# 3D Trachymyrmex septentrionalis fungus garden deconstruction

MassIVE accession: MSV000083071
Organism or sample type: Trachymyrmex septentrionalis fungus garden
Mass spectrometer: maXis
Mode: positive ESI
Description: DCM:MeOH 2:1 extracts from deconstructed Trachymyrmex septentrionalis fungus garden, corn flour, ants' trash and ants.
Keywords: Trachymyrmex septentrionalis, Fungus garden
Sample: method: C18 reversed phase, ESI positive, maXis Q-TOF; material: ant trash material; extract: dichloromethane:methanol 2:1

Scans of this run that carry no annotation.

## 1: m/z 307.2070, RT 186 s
20-100%: [116.1090, 123.1187, 145.0518, 202.1089, 216.1239]
5-20%: [99.0459, 102.0936, 115.0403, 117.1136, 124.1205, 142.1237, 146.0526, 159.0654, 200.1514, 203.1136, 206.1165, 217.1249, 228.1238, 284.1847]
0-5%: [144.0686, 198.1911, 302.1967]

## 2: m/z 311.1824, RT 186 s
20-100%: [311.1831]
5-20%: [102.0927, 108.0823, 110.0461, 110.0678, 131.0484, 148.0478, 156.1030, 165.0490, 166.0241, 168.1351, 188.0408, 202.1003, 209.1265, 214.1078, 227.0546, 231.1155, 242.0924, 251.0146, 261.0428, 270.0519, 309.1597]

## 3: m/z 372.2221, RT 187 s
20-100%: [123.1190, 145.0522, 159.0659, 202.1067, 216.1217, 246.1326]
5-20%: [99.0464, 102.0908, 124.1292, 143.0948, 170.0622, 189.0756, 203.1109, 206.1044, 227.1381, 228.1214, 242.1369, 245.1534, 257.1100, 309.1323, 315.1407, 327.1528]

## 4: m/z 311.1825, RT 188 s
20-100%: [311.1823]
5-20%: [116.1106, 123.1172, 268.0479, 278.9497, 283.0710, 309.1687]
0-5%: [109.1032, 118.0869, 123.0433, 136.0258, 139.0485, 148.0432, 153.0434, 161.1228, 199.0922, 200.1516, 212.0649, 255.0807, 258.0240, 266.0850, 269.1960]

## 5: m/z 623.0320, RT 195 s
20-100%: [393.9706, 475.9936, 477.9898, 540.0060, 558.0172, 623.0329]
5-20%: [289.9415, 331.9535, 351.9603, 413.9757, 415.9721, 455.9865, 457.9822, 541.0098]
0-5%: [353.9550, 478.9904]

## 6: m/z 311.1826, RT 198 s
20-100%: [120.0589, 122.0557, 145.0500, 159.0665, 202.1080, 203.1110, 216.1227, 311.1824]
5-20%: [99.0469, 100.1102, 102.0962, 123.1203, 146.0724, 146.1206, 148.0793, 160.0700, 188.1429, 217.1305, 246.1349, 293.1729, 309.1251, 309.1717]

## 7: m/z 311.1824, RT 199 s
20-100%: [120.0602, 122.0560, 123.1207, 159.0673, 202.1084, 216.1232, 311.1866]
5-20%: [99.0457, 100.1158, 102.0925, 115.0452, 121.0666, 145.0497, 146.1192, 188.1418, 190.0465, 200.1468, 203.1048, 217.1224, 242.1379, 266.0810, 309.1721]

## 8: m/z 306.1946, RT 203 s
20-100%: [96.0827, 132.1017, 146.1197, 190.0519, 200.1421, 202.1068, 216.1258, 254.1187, 266.1178, 267.1223, 280.1314, 284.1316, 291.1134, 304.1920]
5-20%: [100.1165, 116.1080, 145.0482, 172.0407, 173.1240, 180.0945, 188.1416, 189.0975]

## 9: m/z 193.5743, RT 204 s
20-100%: [98.0984, 107.0490, 110.1009, 135.0441, 135.1096, 136.0198, 145.0354, 154.0401, 182.0665]
5-20%: [120.0795, 128.9306, 163.0444, 177.1679]

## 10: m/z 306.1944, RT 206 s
20-100%: [96.0825, 146.1190, 202.1080, 266.1163, 284.1272]
5-20%: [100.1131, 102.0928, 123.1190, 132.1041, 172.0408, 188.1437, 190.0520, 200.1425, 216.1262, 226.0836, 238.0877, 240.1413, 267.1169, 280.1306, 285.1321, 291.1154, 292.1737]

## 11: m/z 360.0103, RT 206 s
20-100%: [115.0415, 123.1180, 159.0654, 202.1075, 216.1245, 217.1282]
5-20%: [102.0888, 140.1393, 143.0939, 144.0667, 145.0495, 160.0682, 176.0907, 203.1067, 228.1260, 243.1440, 245.1550, 255.1091, 298.2080, 324.2128, 339.0359, 341.2457]

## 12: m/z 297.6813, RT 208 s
20-100%: [96.0837, 100.1156, 123.1169, 146.1195, 202.1075, 216.1249, 217.1298, 266.1208, 295.1884]
5-20%: [102.0941, 121.0998, 145.0491, 184.1389, 200.1448, 203.0946, 203.1163, 226.0797, 238.0831, 244.0950, 245.1507, 257.2478, 295.1480]

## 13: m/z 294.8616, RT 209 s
20-100%: [102.0936, 123.1181, 145.0491, 202.1087, 216.1228, 293.1268]
5-20%: [143.0919, 146.1179, 159.0648, 162.0763, 203.1140, 236.0582, 245.1500, 293.1721]
0-5%: [101.0243, 115.0389, 124.1211, 169.0940, 227.1391, 228.1278, 284.1813, 293.0876]

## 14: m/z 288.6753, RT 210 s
20-100%: [145.0501, 202.1080, 286.2087]
5-20%: [100.1134, 102.0963, 103.0960, 121.1010, 123.1191, 134.0954, 146.1198, 166.1242, 184.1336, 186.1250, 203.1087, 216.1112, 224.0702, 227.1341, 228.1271, 245.0970, 245.1501, 266.1117, 287.1455]

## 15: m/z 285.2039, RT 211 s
20-100%: [145.0503, 202.1086, 285.2021]
5-20%: [99.0433, 123.1180, 216.1030, 228.1244]
0-5%: [97.1045, 102.0929, 110.0382, 123.0948, 124.1219, 128.0414, 146.0245, 152.1058, 154.0661, 170.0949, 184.1385, 189.0553, 203.1152, 227.1442, 245.1540]

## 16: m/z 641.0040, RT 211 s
20-100%: [602.0212]
5-20%: [178.0536, 187.1060, 244.1270, 249.1251, 250.0634, 263.1114, 338.1116, 341.0769, 365.0420, 405.6675, 415.9760, 476.7959, 507.2940, 547.1844, 566.3292, 580.2434, 583.1816, 603.0259, 618.9611, 622.0433, 641.0027]

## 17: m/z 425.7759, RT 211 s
20-100%: [123.1183, 162.0803, 202.1067]
5-20%: [145.0502, 177.1142, 183.1149, 184.1325, 185.0976, 203.1095, 216.1231, 243.0987, 258.0788, 268.1230, 284.1857, 285.1859, 285.6881, 295.1028, 324.2071, 327.2303, 384.7356, 424.1944, 425.7731]

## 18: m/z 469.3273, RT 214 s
20-100%: [102.0931, 123.1187, 168.1374, 469.3252]
5-20%: [103.0974, 121.1035, 128.1102, 133.0868, 147.0500, 184.1712, 211.1103, 258.0309, 271.0454, 286.1630, 308.0814, 310.0505]
0-5%: [209.1363, 249.9924, 269.0858, 271.0089, 328.0997, 357.0822]

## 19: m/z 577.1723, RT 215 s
20-100%: [359.0667, 360.0718, 433.0823, 450.1036, 451.0963, 468.1181, 469.1234]
5-20%: [238.0570, 239.0563, 347.1024, 361.0776, 423.0956, 432.1011, 434.0888, 452.0974, 470.1203, 577.1732]
0-5%: [252.0614, 304.0598, 332.0460, 405.0974, 424.0965]

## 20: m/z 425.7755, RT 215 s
20-100%: [202.1075, 250.0699]
5-20%: [123.1180, 145.0484, 166.1595, 203.1098, 204.0700, 222.0399, 245.1535, 251.0750, 285.1870, 324.2229, 367.2671, 424.1815]
0-5%: [124.1218, 143.0990, 177.0313, 178.0497, 228.1216, 246.1527, 284.1833, 309.0813]

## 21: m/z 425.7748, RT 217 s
20-100%: [123.1189, 202.1070, 309.0870]
5-20%: [145.0504, 203.1086, 228.1204, 247.0820, 250.0712, 266.0795, 284.1851, 285.1801, 295.1100, 311.1431, 311.1904, 324.2122, 327.2339, 367.2507, 384.7346, 410.1178, 411.1034, 425.7724]
0-5%: [331.2148]

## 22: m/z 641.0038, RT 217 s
20-100%: [602.0237]
5-20%: [120.0822, 184.1709, 236.0144, 268.1044, 296.0403, 297.2076, 317.1020, 337.1170, 354.0760, 377.0944, 397.0167, 401.1696, 439.1779, 540.0051, 582.0325, 598.2216, 603.0438, 622.0155, 638.3581, 639.4032, 641.0022]

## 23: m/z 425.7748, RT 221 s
20-100%: [123.1187, 202.1075]
5-20%: [162.0762, 166.1610, 168.1455, 184.1340, 203.1145, 204.0684, 225.1750, 228.1181, 245.1513, 248.0583, 275.0791, 284.1915, 285.1828, 309.0872, 311.1948, 411.1053]
0-5%: [246.1594, 327.2271, 346.1504, 410.1160]

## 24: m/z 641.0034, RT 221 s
20-100%: [602.0223]
5-20%: [177.1558, 258.0703, 259.0256, 311.0533, 321.1206, 324.1584, 351.9739, 362.1776, 365.1954, 367.1753, 404.1562, 407.2519, 412.9923, 431.2357, 518.0089, 540.0089, 575.9404, 582.0033, 601.9630, 603.0197, 639.2919]

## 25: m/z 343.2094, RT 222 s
20-100%: [325.1973, 343.2075]
5-20%: [120.0821, 123.1178, 143.0313, 144.0364, 145.0515, 159.1202, 202.1038, 203.1083, 237.0692, 243.0861, 311.0765]
0-5%: [95.0838, 102.0977, 129.0540, 135.0822, 147.1209, 149.1290, 153.0608, 207.0986, 269.1323]

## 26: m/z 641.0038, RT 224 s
20-100%: [602.0199]
5-20%: [184.0601, 186.0738, 231.0784, 238.1143, 268.9315, 299.1592, 302.0210, 316.0901, 455.9854, 540.0133, 566.3292, 603.0192, 604.0359, 610.1727, 631.5261]
0-5%: [137.0703, 278.0472, 315.0888, 520.9628, 582.0257, 599.9445]

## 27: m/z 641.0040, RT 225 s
20-100%: [602.0229, 603.0189, 622.0316]
5-20%: [177.0947, 185.1015, 202.1180, 208.0700, 337.2121, 385.1848, 393.9788, 445.7495, 449.2367, 455.9795, 558.0095, 566.3232, 581.3422, 582.0151, 603.3026, 617.1208, 619.9616, 639.4219, 641.0010]

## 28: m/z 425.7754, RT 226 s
20-100%: [123.1186, 202.1060, 234.1114]
5-20%: [123.0468, 145.0520, 163.0963, 166.1629, 178.0498, 184.1293, 185.1002, 203.1139, 207.0506, 235.1159, 245.1435, 246.1538, 262.1049, 263.1107, 284.6852, 285.1794, 324.2125, 384.7356, 389.2123]

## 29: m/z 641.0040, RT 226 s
20-100%: [602.0228, 603.0257]
5-20%: [162.0596, 198.0898, 203.1450, 207.0630, 233.0339, 233.0783, 243.1449, 363.0752, 366.1428, 404.1720, 440.2000, 447.0046, 455.9436, 456.1469, 478.1469, 478.9882, 582.0156, 601.8149, 639.1882, 640.9957]

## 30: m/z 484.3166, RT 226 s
20-100%: [435.2646, 436.2682, 453.2719, 454.2786, 467.0878, 484.3184]
5-20%: [103.0970, 202.1607, 291.0775, 304.0587, 319.0737, 381.2163, 435.2013, 437.2645]
0-5%: [130.0731, 276.0685, 363.2021, 364.2037, 411.0964, 441.0852, 455.2767, 468.0804]

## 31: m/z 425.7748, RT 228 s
20-100%: [202.1075, 227.1388, 245.1505, 327.2258]
5-20%: [95.0916, 123.1185, 124.1130, 202.0786, 203.1184, 207.0503, 222.0863, 223.1566, 228.1196, 234.1123, 241.1439, 285.1820, 324.2201, 366.1341, 367.2568, 384.7339, 423.2502, 425.7739]

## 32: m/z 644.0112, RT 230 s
20-100%: [602.0243, 644.0136]
5-20%: [231.0915, 238.1389, 253.0846, 323.0834, 323.1130, 345.1086, 404.0887, 455.9964, 481.0093, 517.9933, 538.0157, 540.0085, 542.0115, 582.0228, 603.0367, 617.9586, 622.0305, 637.9655, 639.9781, 641.0177]

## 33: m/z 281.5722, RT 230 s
20-100%: [145.0493, 202.1075, 238.0693, 251.0679, 252.0767]
5-20%: [120.0453, 121.1040, 123.1219, 159.0559, 186.0620, 203.1090, 213.0700, 216.1249, 223.0595, 224.0829, 227.1337, 239.0782, 245.0660, 245.1497, 253.0828, 255.0810, 268.0773]

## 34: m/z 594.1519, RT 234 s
20-100%: [231.0765, 364.0816]
5-20%: [214.0493, 232.0802, 245.0469, 336.0852, 365.0843]
0-5%: [366.0832]

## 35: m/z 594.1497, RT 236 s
20-100%: [231.0757, 364.0802, 365.0845]
5-20%: [131.0882, 143.0858, 156.0188, 164.0344, 191.0762, 195.0233, 197.0568, 245.0438, 245.1491, 285.1505, 304.0290, 324.1388, 336.0922, 337.0921, 337.2354, 401.1605, 431.1366, 509.1499]
0-5%: [157.0987]

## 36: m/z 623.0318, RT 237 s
20-100%: [393.9703, 475.9939, 477.9888, 540.0055, 558.0165, 623.0317]
5-20%: [289.9442, 331.9545, 351.9613, 413.9763, 415.9717, 455.9867, 457.9822, 541.0094]
0-5%: [269.9366, 287.9479, 291.9378, 353.9550, 373.9610, 395.9657, 478.9857, 559.0180]

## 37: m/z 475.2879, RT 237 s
20-100%: [275.1097, 439.2672, 457.2748, 475.2873]
5-20%: [261.1288, 276.1122, 440.2678, 458.2806]
0-5%: [217.1020, 399.2732, 417.2770, 418.2865, 459.2759]

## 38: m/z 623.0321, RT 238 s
20-100%: [393.9707, 475.9928, 477.9888, 540.0060, 558.0164, 623.0326]
5-20%: [289.9430, 331.9544, 351.9598, 353.9555, 413.9771, 415.9731, 455.9869, 457.9837, 541.0086]
0-5%: [269.9350, 287.9462, 291.9369, 329.9578, 333.9493, 395.9681, 559.0202]

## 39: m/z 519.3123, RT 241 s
20-100%: [319.1365, 501.3006, 519.3140]
5-20%: [261.1336, 320.1392, 461.3040, 502.3152]
0-5%: [101.0805, 177.0603, 193.0698, 235.1048, 254.0512, 262.0055, 270.0721, 306.7005, 321.1427, 373.1366, 378.1459, 391.6762, 463.3418, 483.2745, 517.2843]

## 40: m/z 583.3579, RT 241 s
20-100%: [202.1090, 216.1230, 369.2374, 583.3583]
5-20%: [123.1177, 159.0656, 168.1356, 176.0927, 184.0748, 213.1179, 217.1271, 234.1127, 242.1395, 370.2407, 395.2239, 558.0145]
0-5%: [156.0626, 169.1419, 255.0578, 268.1007, 347.1620, 451.3177]

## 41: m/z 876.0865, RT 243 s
20-100%: [255.0633, 644.0109]
5-20%: [256.0676, 645.0151]

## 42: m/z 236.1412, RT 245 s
20-100%: [136.0549, 142.1235]
5-20%: [124.1144, 137.0564, 138.0516, 143.1302]
0-5%: [123.1203]

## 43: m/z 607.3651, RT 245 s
20-100%: [589.3576, 607.3666]
5-20%: [407.1877, 571.3517, 590.3611]
0-5%: [123.0837, 132.0968, 133.0901, 158.9576, 166.1607, 271.0918, 281.1171, 311.1821, 363.0795, 408.1891, 415.2415, 471.6717, 549.3536, 551.3740, 567.3610, 568.3788, 572.3643]

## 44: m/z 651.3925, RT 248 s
20-100%: [633.3788, 651.3935]
5-20%: [451.2162, 634.3815]
0-5%: [102.0935, 120.0792, 131.0704, 161.0676, 162.0561, 177.0376, 179.8918, 219.1007, 245.0799, 268.1014, 303.0569, 381.0980, 452.2134, 593.3764, 615.3760, 616.3691, 622.0208, 635.4081]

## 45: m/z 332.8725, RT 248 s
20-100%: [123.1187, 202.1084, 216.1247, 245.1558]
5-20%: [102.0929, 128.1027, 143.0973, 145.0545, 146.0551, 159.0704, 162.0745, 183.0628, 203.1169, 217.1316, 227.1450, 228.1225, 234.1464, 258.1703, 283.0912, 309.1259, 329.0385, 331.2018]

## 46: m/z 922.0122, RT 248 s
20-100%: [922.0075]
5-20%: [162.0577, 174.0517, 272.0758, 299.0491, 333.1075, 354.0971, 359.1943, 445.1485, 455.1491, 532.9907, 555.3290, 558.0695, 562.0396, 583.6255, 596.5833, 596.9279, 599.1644, 644.0036, 700.1982, 789.9882, 864.6151]

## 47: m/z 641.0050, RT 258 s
20-100%: [602.0273, 603.0306, 641.0009]
5-20%: [211.0768, 226.1864, 226.8704, 301.1154, 313.0745, 365.2045, 386.0658, 431.0891, 468.0926, 488.2704, 540.0249, 582.0175, 590.3028, 590.3514, 604.0344, 608.3293, 622.0294, 624.2025, 639.3662]

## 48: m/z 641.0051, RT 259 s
20-100%: [602.0248, 603.0201]
5-20%: [145.0492, 201.0873, 241.1726, 257.1130, 261.1608, 301.1162, 320.9960, 343.1505, 345.1616, 346.1612, 389.0485, 398.9612, 422.2411, 529.7578, 581.3562, 582.0126, 601.9147, 601.9634, 609.0562, 639.3773]

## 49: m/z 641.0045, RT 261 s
20-100%: [602.0262]
5-20%: [100.9754, 216.1242, 239.0941, 301.1135, 377.0151, 480.9818, 527.2766, 540.0174, 603.0222, 622.0439, 639.2253]
0-5%: [107.0875, 166.0493, 231.0676, 231.1024, 310.9827, 343.1542, 346.2350, 557.9946, 582.0225, 631.0123]

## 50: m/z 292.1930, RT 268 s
20-100%: [102.0924, 123.1189, 145.0504, 202.1098, 203.1108, 216.1255]
5-20%: [99.0488, 103.0923, 110.9771, 126.0622, 143.0885, 159.0664, 166.1614, 173.1297, 179.0925, 193.1237, 204.1106, 228.1287, 245.1536, 246.1514, 275.2028, 284.1841]

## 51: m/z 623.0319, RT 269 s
20-100%: [393.9696, 475.9933, 477.9893, 540.0064, 558.0166, 623.0320]
5-20%: [289.9435, 331.9536, 351.9601, 373.9635, 413.9759, 415.9725, 455.9875, 457.9824, 541.0099]
0-5%: [287.9489, 291.9377, 329.9579, 353.9550, 395.9671, 478.9866, 559.0186]

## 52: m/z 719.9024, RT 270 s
20-100%: [184.0717, 258.1821, 405.2490, 492.2803]
5-20%: [117.0673, 120.0821, 145.0630, 214.0792, 232.0940, 240.1740, 244.0914, 259.1832, 271.1065, 289.1152, 328.1249, 397.1440, 406.2588, 433.1675, 493.2862, 562.2373, 605.3683, 606.3668]

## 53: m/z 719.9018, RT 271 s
20-100%: [184.0756, 258.1814, 405.2512, 492.2774, 605.3657]
5-20%: [130.0893, 145.0609, 183.1404, 202.0859, 232.0930, 240.1721, 241.1530, 244.0937, 259.1764, 260.1815, 271.1095, 289.1109, 346.1416, 406.2580, 493.2693, 562.2294, 606.3568]

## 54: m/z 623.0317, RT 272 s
20-100%: [393.9703, 455.9859, 475.9931, 477.9883, 540.0061, 558.0171, 623.0321]
5-20%: [287.9476, 289.9429, 329.9595, 331.9543, 351.9594, 413.9758, 415.9721, 457.9825, 541.0091]
0-5%: [290.9272, 333.9492, 353.9565, 395.9675, 478.9892, 559.0186]

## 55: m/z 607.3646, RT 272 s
20-100%: [100.0779, 144.1032, 149.0964, 153.1289, 177.0923, 236.1166, 280.1428, 306.1547, 325.1749]
5-20%: [97.0699, 118.0848, 121.0714, 137.0578, 162.1103, 207.1363, 216.1275, 281.1429, 324.1677, 329.2080, 347.2244, 389.1960, 523.3094]

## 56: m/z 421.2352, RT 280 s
20-100%: [102.0937, 202.1090, 421.2332]
5-20%: [123.1195, 128.1074, 163.0796, 184.1694, 223.1151, 249.0773, 293.1651, 349.1971]
0-5%: [134.1075, 179.0362, 201.0805, 230.1299, 231.0581, 232.0694, 243.0670, 247.0942, 295.1045, 329.2340, 341.2535]

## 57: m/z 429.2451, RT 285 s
20-100%: [231.0848, 429.2445]
5-20%: [232.0938, 371.2441, 411.2363, 427.2283]
0-5%: [102.0901, 133.0666, 202.1049, 233.0825, 266.0467, 409.2112, 412.2395, 413.2502]

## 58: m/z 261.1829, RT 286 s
20-100%: [261.1823]
5-20%: [102.0938, 202.1069]
0-5%: [120.0799, 130.0809, 133.0983, 147.0885, 160.0858, 165.0148, 165.0533, 166.0666, 176.0692, 177.0233, 181.0148, 187.1427, 189.0785, 194.0991, 205.0462, 217.1298, 231.0950, 240.0175, 243.0590]

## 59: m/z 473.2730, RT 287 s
20-100%: [275.1113, 473.2703]
5-20%: [166.0500, 276.1133, 455.2706, 471.2628]
0-5%: [123.1210, 158.1048, 163.0360, 175.0741, 178.0470, 179.1130, 204.0519, 213.1297, 221.1265, 226.1233, 231.1824, 246.0755, 259.1278, 274.1617, 335.2558, 416.2642]

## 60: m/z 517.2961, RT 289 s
20-100%: [319.1395, 515.2856, 517.2996]
5-20%: [102.0974, 164.0094, 204.0639, 261.1253, 283.1162, 320.1479, 337.2020, 389.2316, 459.2897]
0-5%: [151.0376, 173.1316, 185.0939, 193.0916, 202.1092, 227.9247, 251.1058, 262.1353, 273.0176, 313.1434]

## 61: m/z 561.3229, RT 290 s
20-100%: [363.1635, 561.3251]
5-20%: [305.1579, 559.3080]
0-5%: [118.0878, 133.0667, 156.0600, 202.1074, 203.0571, 246.1311, 267.1093, 284.1790, 302.9138, 341.1372, 364.1685, 365.1620, 441.3359, 451.0340, 462.1370, 503.3159, 504.3150, 543.3120]

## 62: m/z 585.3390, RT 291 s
20-100%: [123.1185, 202.1083, 216.1242, 371.2165]
5-20%: [159.0666, 176.0933, 217.1286, 324.2186, 325.2177, 372.2213, 558.0144, 585.3359]
0-5%: [99.0453, 166.1635, 228.1190, 242.1300, 298.2029, 331.1800, 397.2315, 583.3114]

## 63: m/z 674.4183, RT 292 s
20-100%: [185.0982]
5-20%: [186.1024, 187.0970, 229.0877, 230.0963, 630.4296, 631.4357, 674.4193]
0-5%: [127.0318]
